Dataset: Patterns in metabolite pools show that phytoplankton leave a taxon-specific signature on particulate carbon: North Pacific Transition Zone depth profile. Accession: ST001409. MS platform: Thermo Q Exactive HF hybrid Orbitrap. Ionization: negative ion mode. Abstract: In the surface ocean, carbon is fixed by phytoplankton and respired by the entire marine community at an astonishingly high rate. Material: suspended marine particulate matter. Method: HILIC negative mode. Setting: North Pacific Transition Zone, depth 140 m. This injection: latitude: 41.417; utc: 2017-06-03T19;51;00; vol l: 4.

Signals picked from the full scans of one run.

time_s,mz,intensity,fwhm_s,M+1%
883,644.818,7.8e5,16,-
884,97.029,4.9e5,6,-
885,97.030,5.4e5,22,-
885,428.810,5.3e5,18,-
885,60.967,9.0e5,8,-
885,527.826,8.2e5,27,-
885,61.017,7.6e5,15,-
885,533.770,7.6e5,27,-
885,227.566,5.8e5,29,-
886,60.870,5.4e5,7,-
887,106.040,2.2e6,4,-
887,96.870,5.8e5,29,-
887,740.789,4.5e5,24,-
890,60.983,1.1e6,38,-
892,96.714,1.4e6,12,-
892,97.205,1.4e6,27,-
892,60.870,7.5e5,14,-
893,216.909,1.5e6,44,-
894,262.903,6.7e5,38,-
894,254.871,6.2e5,47,-
894,109.040,6.1e5,12,-
895,218.894,1.8e6,52,-
895,106.040,1.7e6,11,-
895,252.874,1.2e6,49,-
895,97.010,4.7e5,5,-
896,96.908,1.2e6,9,-
897,61.001,1.1e6,91,-
898,217.897,1.6e6,51,-
899,103.039,4.6e5,36,-
900,96.941,1.0e6,13,-
900,61.996,9.3e5,625,-
900,61.001,8.1e5,9,-
901,337.907,8.3e5,412,-
903,106.040,2.3e6,5,-
903,83.024,7.4e5,6,-
906,232.874,5.9e5,49,-
907,123.901,1.8e6,82,-
907,434.801,1.4e6,40,44
907,60.870,7.9e5,6,-
908,216.897,1.0e7,52,-
908,74.993,3.0e6,14,-
908,336.834,1.2e6,32,-
909,325.850,4.6e5,29,-
910,152.917,8.0e5,40,-
910,61.115,7.7e5,10,-
911,106.040,1.9e6,4,-
912,61.002,6.3e5,4,-
913,103.998,1.3e6,17,-
913,60.983,1.1e6,21,-
914,125.899,7.4e5,66,-
915,60.870,6.3e5,6,-
915,338.831,4.8e5,27,-
915,96.909,4.7e5,8,-
916,136.939,1.3e7,64,-
916,60.967,9.6e5,10,-
916,164.934,9.0e5,43,-
917,60.008,2.7e6,173,8
917,256.877,8.6e5,25,-
919,138.937,1.8e6,49,-
919,154.905,1.7e6,64,-
919,61.017,8.6e5,8,-
919,156.903,7.0e5,55,-
919,274.888,6.4e5,21,-
920,137.940,1.7e6,64,-
920,60.870,5.4e5,9,-
922,61.002,5.4e5,4,-
924,60.983,1.1e6,13,-
924,92.959,9.5e5,15,-
926,80.964,1.2e6,100,-
928,60.870,6.2e5,12,-
930,106.040,2.6e6,9,4
930,107.035,1.1e6,5,-
930,83.024,6.8e5,14,-
931,60.983,8.5e5,14,-
935,60.983,9.5e5,19,-
939,61.017,7.8e5,12,-
940,346.872,5.6e5,58,-
942,194.931,8.1e5,60,-
943,107.035,9.9e5,7,-
946,94.956,5.8e5,85,-
947,92.959,1.3e6,92,-
947,166.054,7.0e5,388,-
953,132.056,6.2e5,6,-
957,106.040,3.6e6,5,-
957,107.035,1.5e6,5,-
957,109.040,1.1e6,6,-
957,83.024,9.4e5,6,-
957,145.051,7.1e5,11,-
958,61.017,8.2e5,6,-
958,132.056,6.2e5,5,-
959,125.899,5.5e5,60,-
960,123.901,1.4e6,55,-
961,61.000,1.0e6,6,-
962,98.955,1.6e6,30,-
962,60.870,6.7e5,14,-
967,61.017,6.9e5,12,-
969,114.935,8.1e5,10,-
969,60.870,6.5e5,7,-
974,106.040,4.7e6,4,-
974,107.035,1.8e6,4,-
